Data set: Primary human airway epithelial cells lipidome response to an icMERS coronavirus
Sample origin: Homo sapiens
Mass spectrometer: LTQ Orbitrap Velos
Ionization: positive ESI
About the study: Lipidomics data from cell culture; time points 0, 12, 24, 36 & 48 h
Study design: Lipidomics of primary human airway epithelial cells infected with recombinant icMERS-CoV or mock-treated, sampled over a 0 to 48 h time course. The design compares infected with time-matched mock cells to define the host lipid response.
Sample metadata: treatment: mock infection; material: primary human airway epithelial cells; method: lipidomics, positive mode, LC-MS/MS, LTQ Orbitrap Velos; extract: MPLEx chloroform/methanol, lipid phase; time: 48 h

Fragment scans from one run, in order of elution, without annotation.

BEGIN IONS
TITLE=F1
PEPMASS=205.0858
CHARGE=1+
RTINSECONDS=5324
105.0737 31
117.0958 24
144.1707 38
145.0968 51
149.0565 999
159.2064 103
163.1414 154
176.9505 23
187.1692 385
188.0840 81
201.0958 30
END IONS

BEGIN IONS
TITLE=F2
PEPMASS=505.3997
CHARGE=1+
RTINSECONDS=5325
221.1336 72
283.0904 160
387.2444 110
405.3577 77
417.4764 100
420.2181 70
445.1978 433
446.2252 183
447.3218 177
448.2487 91
461.3769 159
487.4557 999
488.3042 225
497.2373 275
END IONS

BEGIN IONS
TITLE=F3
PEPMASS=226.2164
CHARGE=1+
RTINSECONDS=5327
100.0878 141
114.1119 29
141.1740 126
150.1908 150
154.1778 26
155.1818 41
166.0312 605
167.1603 999
169.1611 35
180.1765 30
184.1620 66
185.0125 25
192.2049 24
208.1328 203
END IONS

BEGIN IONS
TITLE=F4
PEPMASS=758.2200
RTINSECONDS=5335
149.0445 162
167.0549 50
184.0729 999
221.0843 104
225.0418 81
239.0939 66
281.0503 165
299.0608 341
341.0174 77
355.0690 178
359.0280 218
415.0352 187
429.0877 104
503.1050 55
END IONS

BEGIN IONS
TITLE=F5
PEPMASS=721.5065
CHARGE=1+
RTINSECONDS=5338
580.3870 203
595.4600 837
606.5018 364
623.6323 245
636.2250 253
660.0104 236
660.8063 302
661.5702 546
662.3425 264
663.5758 296
686.5425 240
702.7257 403
703.6001 999
704.5858 444
END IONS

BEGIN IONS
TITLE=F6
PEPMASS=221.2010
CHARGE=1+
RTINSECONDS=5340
118.1213 273
123.1360 66
139.1390 68
149.1938 74
151.1035 80
161.0919 242
163.1779 309
175.1627 165
177.1683 92
178.1838 144
179.1218 386
193.2386 148
203.1652 999
204.1404 118
END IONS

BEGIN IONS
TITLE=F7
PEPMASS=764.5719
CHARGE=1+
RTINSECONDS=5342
510.2728 87
623.5690 131
625.5896 96
679.1698 155
679.8181 99
704.5929 283
705.3112 134
706.3722 98
720.1996 104
721.4042 187
728.8879 103
746.5430 999
747.6959 303
748.6426 122
END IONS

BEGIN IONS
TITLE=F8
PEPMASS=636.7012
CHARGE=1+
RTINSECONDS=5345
255.1649 50
324.3867 221
352.3763 177
551.4093 77
552.3133 48
576.3408 220
577.2449 115
578.6137 52
581.4059 146
593.4976 46
601.4528 71
618.7219 999
619.6791 674
620.6412 46
END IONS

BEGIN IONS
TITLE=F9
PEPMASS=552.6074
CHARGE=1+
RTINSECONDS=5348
297.3447 106
492.2641 51
496.4236 128
534.6907 999
535.7096 492
END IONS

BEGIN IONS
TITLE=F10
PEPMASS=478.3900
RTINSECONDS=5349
97.0333 22
167.9925 37
246.8976 32
263.9007 178
274.2390 21
281.9116 109
304.9035 166
322.9141 425
359.8378 53
360.8381 642
378.8434 26
418.8547 147
419.8517 999
453.4015 25
END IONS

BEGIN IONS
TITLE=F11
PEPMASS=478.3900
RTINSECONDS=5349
347.1738 110
361.0036 175
393.0805 284
404.2953 103
418.1638 412
419.0762 160
420.1105 443
421.0781 101
433.4233 140
436.3378 126
443.3293 145
459.5031 190
460.3276 999
461.3805 752
END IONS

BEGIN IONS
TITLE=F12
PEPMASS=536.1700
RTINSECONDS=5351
149.0445 371
167.0550 142
221.0839 90
223.0630 93
281.0505 559
299.0611 999
320.9190 73
341.0165 85
344.9759 99
359.0276 159
415.0357 578
417.8561 199
476.8692 470
503.1067 109
END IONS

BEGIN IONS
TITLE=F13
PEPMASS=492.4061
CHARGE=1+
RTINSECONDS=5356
343.1367 146
388.0125 80
393.1967 95
432.1906 495
433.2083 181
434.4242 84
446.7553 82
447.4124 999
448.4169 84
449.3831 81
450.4159 82
457.3845 83
474.4457 616
475.3790 470
END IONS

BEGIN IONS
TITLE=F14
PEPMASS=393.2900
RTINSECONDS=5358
149.1016 217
150.0658 233
151.0773 99
262.0667 104
279.3004 88
280.2924 183
281.1996 340
333.2124 420
334.1600 100
335.2999 118
349.2809 175
351.2337 94
375.2258 999
376.2258 220
END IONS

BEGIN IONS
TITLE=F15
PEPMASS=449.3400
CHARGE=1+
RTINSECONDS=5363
142.1404 444
289.1323 530
290.2161 880
291.2388 884
308.3188 272
309.3073 469
364.2037 145
389.2571 416
391.3052 188
405.3453 237
408.2557 161
431.4287 999
432.3042 234
440.6819 145
END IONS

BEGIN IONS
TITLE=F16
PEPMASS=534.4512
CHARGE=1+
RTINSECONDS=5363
288.9073 203
300.9115 110
306.9202 118
320.9181 91
322.9145 122
347.9220 162
356.8468 69
415.8596 422
416.8631 89
433.8685 224
474.8713 999
475.8731 269
492.8791 352
493.8781 126
END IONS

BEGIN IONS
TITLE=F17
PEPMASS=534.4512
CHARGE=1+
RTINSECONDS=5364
415.9228 263
433.9279 190
446.3401 126
449.3149 228
472.5165 101
474.1772 720
475.0042 493
476.1241 338
490.4706 182
492.8302 199
497.7742 105
499.3855 130
516.3858 999
517.4457 684
END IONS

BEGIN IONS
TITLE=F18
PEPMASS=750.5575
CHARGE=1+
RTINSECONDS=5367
386.9058 151
390.1229 133
632.5414 146
652.5018 159
663.5271 221
665.4609 185
688.6904 222
689.5992 183
690.6123 497
692.4265 401
707.6488 490
714.5691 193
732.5219 999
733.7845 439
END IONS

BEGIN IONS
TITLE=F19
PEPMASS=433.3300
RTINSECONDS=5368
98.9841 999
149.0231 68
154.1207 29
155.1239 23
208.9526 219
210.9497 293
212.9468 31
320.9189 51
322.9164 41
END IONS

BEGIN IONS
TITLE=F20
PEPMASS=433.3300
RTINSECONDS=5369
127.0701 396
141.1311 493
149.0435 208
154.1227 148
275.1900 953
289.1899 663
293.2469 221
307.2309 190
320.8763 999
322.9271 623
373.2002 332
375.2801 185
415.3231 731
416.2780 573
END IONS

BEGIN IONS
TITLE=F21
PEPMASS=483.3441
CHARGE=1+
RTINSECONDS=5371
227.1169 98
343.2166 78
398.2722 108
399.1678 84
423.2576 448
424.0008 103
425.1878 315
426.2461 84
437.4927 83
440.1677 118
464.5341 105
465.3341 999
466.3546 720
475.1299 203
END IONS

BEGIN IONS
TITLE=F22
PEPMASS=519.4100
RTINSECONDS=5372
281.1387 77
389.4362 72
417.2705 73
431.4553 66
434.1837 75
457.3696 79
459.5458 361
461.3318 151
475.4480 109
477.2285 125
483.3458 93
501.3607 999
502.2860 260
503.2780 87
END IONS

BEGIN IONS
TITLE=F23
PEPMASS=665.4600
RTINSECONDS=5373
352.3832 43
353.3852 32
552.4197 72
553.4105 116
605.5143 45
607.5491 34
608.4414 171
609.4500 999
630.6139 67
646.8818 146
647.7446 206
648.5763 52
END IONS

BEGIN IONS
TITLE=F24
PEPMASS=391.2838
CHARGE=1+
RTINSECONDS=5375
71.0624 116
113.1068 291
148.9793 861
167.0069 221
261.0565 192
279.1505 999
331.1806 20
373.2655 34
END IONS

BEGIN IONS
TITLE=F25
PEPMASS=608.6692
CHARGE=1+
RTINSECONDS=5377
296.3122 224
352.4100 327
551.4019 68
552.4057 217
590.7548 999
591.7408 654
END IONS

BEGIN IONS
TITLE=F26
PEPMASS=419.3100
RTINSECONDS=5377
117.0698 84
149.0230 189
335.8300 35
359.8420 43
360.8383 999
378.8504 41
END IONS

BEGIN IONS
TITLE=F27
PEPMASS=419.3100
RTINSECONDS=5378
85.0499 139
127.1009 468
148.9664 231
221.2238 64
261.1496 63
275.1181 999
293.1575 301
297.2110 159
334.1195 54
359.1198 205
361.0842 122
383.4640 69
401.3111 464
402.2501 141
END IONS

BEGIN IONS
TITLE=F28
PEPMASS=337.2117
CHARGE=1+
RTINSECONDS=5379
179.0639 98
183.1747 85
223.2485 73
237.2217 104
251.1553 54
253.0984 76
263.1250 78
277.1390 464
279.2338 190
291.3190 67
293.3160 80
295.1965 210
319.2505 999
320.2858 187
END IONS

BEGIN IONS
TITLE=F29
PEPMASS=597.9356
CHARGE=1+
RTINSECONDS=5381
466.9720 123
498.4783 139
513.0810 474
524.2850 96
536.8093 197
537.8149 191
538.4571 337
540.4165 175
553.7402 94
561.4965 98
563.6020 101
579.5043 430
580.4809 999
581.4680 720
END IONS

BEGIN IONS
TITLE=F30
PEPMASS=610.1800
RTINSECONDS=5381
149.0446 102
167.0556 30
221.0841 178
239.0947 140
281.0506 77
285.0090 103
299.0613 152
344.9762 22
355.0696 999
400.9839 60
415.0356 104
418.9947 54
489.0553 40
591.6609 36
END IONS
